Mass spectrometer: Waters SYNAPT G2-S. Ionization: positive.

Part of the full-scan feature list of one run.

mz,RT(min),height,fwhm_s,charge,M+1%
273.890,0.24,5.1e2,24,-,-
171.149,0.56,1.1e3,37,-,-
185.042,0.76,2.6e3,12,-,-
230.122,0.76,2.3e3,17,-,-
187.057,0.76,2.0e3,17,-,-
156.102,0.76,1.9e3,17,-,-
129.066,0.76,1.9e3,17,-,-
136.062,0.76,1.8e3,12,-,-
169.060,0.76,1.5e3,37,-,-
152.070,0.76,1.4e3,22,-,-
114.092,0.76,1.4e3,12,-,-
218.987,0.76,1.3e3,28,-,-
198.087,0.76,1.0e3,24,-,-
274.091,0.76,8.0e2,20,-,-
145.050,0.85,3.4e3,17,-,-
142.939,0.85,2.3e3,17,-,-
248.112,0.85,1.7e3,20,-,-
251.101,0.85,1.6e3,13,-,-
147.077,0.85,1.4e3,20,-,-
187.107,0.85,1.4e3,17,-,-
423.146,0.85,1.3e3,25,-,-
137.060,0.90,3.1e3,15,-,-
158.118,0.90,2.9e3,20,-,-
124.076,0.90,2.1e3,28,-,-
154.060,0.90,2.1e3,28,-,-
314.083,0.90,2.0e3,24,-,-
444.987,0.90,1.8e3,17,-,-
302.084,0.90,1.8e3,15,-,-
241.080,0.90,1.2e3,20,-,-
112.039,0.90,1.1e3,23,-,-
347.033,0.90,8.0e2,20,-,-
344.088,0.90,7.4e2,15,-,-
228.098,0.90,5.2e2,25,-,-
245.078,0.90,4.9e2,32,-,-
124.050,0.98,3.1e3,20,-,-
415.963,0.98,2.7e3,20,-,-
128.071,0.98,2.3e3,28,-,-
248.148,0.98,2.2e3,23,-,-
228.084,0.98,1.5e3,28,-,-
308.084,0.98,1.3e3,20,-,-
172.041,0.98,1.2e3,20,-,-
190.017,0.98,1.2e3,28,-,-
230.138,0.98,9.8e2,28,-,-
364.062,0.98,9.6e2,20,-,-
188.127,0.98,8.2e2,16,-,-
154.086,0.98,7.5e2,32,-,-
259.077,0.98,6.9e2,23,-,-
110.060,1.04,3.3e3,20,-,-
180.102,1.04,3.2e3,16,-,-
184.059,1.04,3.2e3,20,-,-
383.093,1.04,3.2e3,15,-,-
240.084,1.04,2.4e3,16,-,-
222.073,1.04,2.3e3,16,-,-
185.103,1.04,2.3e3,23,-,-
261.094,1.04,2.2e3,20,-,-
366.039,1.04,2.0e3,23,-,-
184.108,1.04,1.5e3,20,-,-
227.139,1.04,1.5e3,15,-,-
172.096,1.04,1.4e3,33,-,-
197.005,1.04,1.3e3,25,-,-
385.116,1.04,1.2e3,35,-,-
162.054,1.04,7.8e2,43,-,-
159.076,1.04,6.1e2,25,-,-
256.092,1.10,3.3e3,12,-,-
204.063,1.10,3.1e3,23,-,-
224.066,1.10,3.1e3,15,-,-
168.064,1.10,3.1e3,15,-,-
269.110,1.10,3.0e3,15,-,-
303.069,1.10,2.8e3,28,-,-
116.107,1.10,2.3e3,12,-,-
213.123,1.10,2.1e3,32,-,-
194.080,1.10,1.8e3,15,-,-
184.096,1.10,1.8e3,23,-,-
245.097,1.10,1.5e3,25,-,-
264.975,1.10,1.4e3,12,-,-
368.059,1.10,1.3e3,20,-,-
339.092,1.10,9.9e2,15,-,-
263.075,1.10,9.6e2,25,-,-
406.168,1.10,7.5e2,20,-,-
224.102,1.10,6.4e2,16,-,-
143.034,1.18,3.3e3,16,-,-
182.045,1.18,3.2e3,16,-,-
199.108,1.18,3.1e3,28,-,-
310.100,1.18,2.8e3,16,-,-
181.097,1.18,2.6e3,23,-,-
149.022,1.18,2.5e3,32,-,-
288.120,1.18,2.1e3,25,1,20
198.074,1.18,2.0e3,28,-,-
229.031,1.18,1.7e3,32,-,-
366.175,1.18,1.5e3,32,-,-
191.035,1.18,1.3e3,12,-,-
169.048,1.18,1.2e3,25,-,-
188.054,1.18,1.1e3,20,-,-
163.086,1.18,8.4e2,20,-,-
401.067,1.18,6.2e2,16,-,-
249.057,1.24,2.3e3,16,-,-
180.981,1.24,2.1e3,20,-,-
300.050,1.24,2.0e3,25,-,-
267.076,1.24,1.9e3,20,-,-
171.063,1.24,1.6e3,20,-,-
164.108,1.24,1.4e3,20,-,-
243.042,1.24,1.3e3,16,-,-
406.094,1.24,1.2e3,35,-,-
369.077,1.24,1.2e3,23,-,-
199.082,1.24,1.0e3,20,-,-
242.101,1.24,9.4e2,32,-,-
253.074,1.24,8.2e2,20,-,-
332.078,1.24,5.2e2,21,-,-
303.104,1.24,4.5e2,16,-,-
104.071,1.32,2.1e3,16,-,-
260.057,1.32,1.7e3,12,-,-
237.086,1.32,1.4e3,32,-,-
185.091,1.32,1.3e3,20,-,-
193.046,1.32,1.0e3,32,-,-
269.057,1.32,9.3e2,41,-,-
164.930,1.32,8.4e2,16,-,-
167.082,1.32,7.1e2,25,-,-
199.058,1.37,2.8e3,20,-,-
108.044,1.37,2.7e3,16,-,-
359.035,1.37,2.7e3,25,-,-
185.042,1.37,2.1e3,16,-,-
131.050,1.37,1.7e3,12,-,-
230.047,1.37,1.6e3,40,-,-
152.057,1.37,1.1e3,32,-,-
135.042,1.37,8.3e2,25,-,-
333.054,1.37,7.3e2,15,-,-
321.080,1.37,6.7e2,25,-,-
139.003,1.45,3.1e3,23,-,-
205.050,1.45,3.0e3,28,-,-
244.061,1.45,2.4e3,23,-,-
201.074,1.45,1.7e3,32,-,-
294.104,1.45,1.0e3,28,-,-
316.083,1.45,6.2e2,28,-,-
148.039,1.51,3.0e3,16,-,-
212.102,1.51,1.6e3,16,-,-
322.037,1.51,1.6e3,15,-,-
137.987,1.51,6.9e2,23,-,-
279.094,1.57,2.0e3,36,-,-
229.068,1.57,1.9e3,41,-,-
289.088,1.57,1.4e3,45,-,-
113.964,1.57,1.0e3,32,-,-
413.264,1.57,6.7e2,33,-,-
195.112,1.71,3.2e3,34,-,-
253.068,1.71,3.0e3,29,-,-
169.097,1.71,2.8e3,17,-,-
242.046,1.71,2.7e3,20,-,-
230.080,1.71,2.4e3,33,-,-
357.078,1.71,2.3e3,17,-,-
264.086,1.71,2.2e3,41,-,-
301.087,1.71,1.7e3,13,-,-
270.094,1.71,1.7e3,17,-,-
418.129,1.79,3.3e3,25,-,-
291.095,1.79,3.3e3,12,-,-
124.076,1.79,2.7e3,17,-,-
224.091,1.79,2.5e3,46,-,-
138.091,1.79,2.4e3,37,-,-
178.123,1.79,2.2e3,33,-,-
204.102,1.79,1.9e3,51,-,-
194.117,1.85,2.8e3,29,-,-
215.139,1.85,2.7e3,21,-,-
286.072,1.85,2.6e3,37,-,-
234.075,1.85,2.4e3,46,-,-
415.120,1.85,1.6e3,21,-,-
155.070,1.93,3.1e3,21,-,-
169.049,1.93,3.0e3,20,-,-
251.101,1.93,2.9e3,41,-,-
100.076,1.93,2.7e3,21,-,-
413.103,1.93,2.7e3,29,-,-
453.098,1.93,2.6e3,29,-,-
266.101,1.93,2.2e3,17,-,-
178.086,1.93,2.2e3,29,-,-
122.027,1.93,2.2e3,34,-,-
206.118,1.93,1.8e3,21,-,-
274.092,1.93,1.8e3,17,-,-
176.070,1.99,3.2e3,33,-,-
128.071,1.99,3.2e3,29,-,-
145.064,1.99,2.8e3,29,-,-
108.044,1.99,2.7e3,29,-,-
141.055,1.99,2.7e3,24,-,-
218.081,1.99,2.1e3,29,-,-
223.107,1.99,2.0e3,53,-,-
293.114,1.99,1.9e3,24,-,-
227.138,1.99,1.8e3,25,-,-
164.038,1.99,1.7e3,24,-,-
297.092,1.99,1.5e3,21,-,-
223.058,1.99,1.5e3,49,-,-
186.020,1.99,1.4e3,32,-,-
396.127,1.99,1.4e3,24,-,-
168.102,1.99,1.3e3,46,-,-
295.077,1.99,1.2e3,34,-,-
194.080,2.05,3.2e3,29,-,-
467.186,2.05,3.2e3,12,-,-
151.075,2.05,3.0e3,41,-,-
340.101,2.05,2.4e3,29,-,-
301.117,2.05,2.4e3,41,-,-
417.134,2.05,2.3e3,25,-,-
299.108,2.05,2.1e3,29,-,-
279.088,2.05,1.8e3,29,-,-
278.102,2.05,1.7e3,41,-,-
232.096,2.05,1.7e3,34,-,-
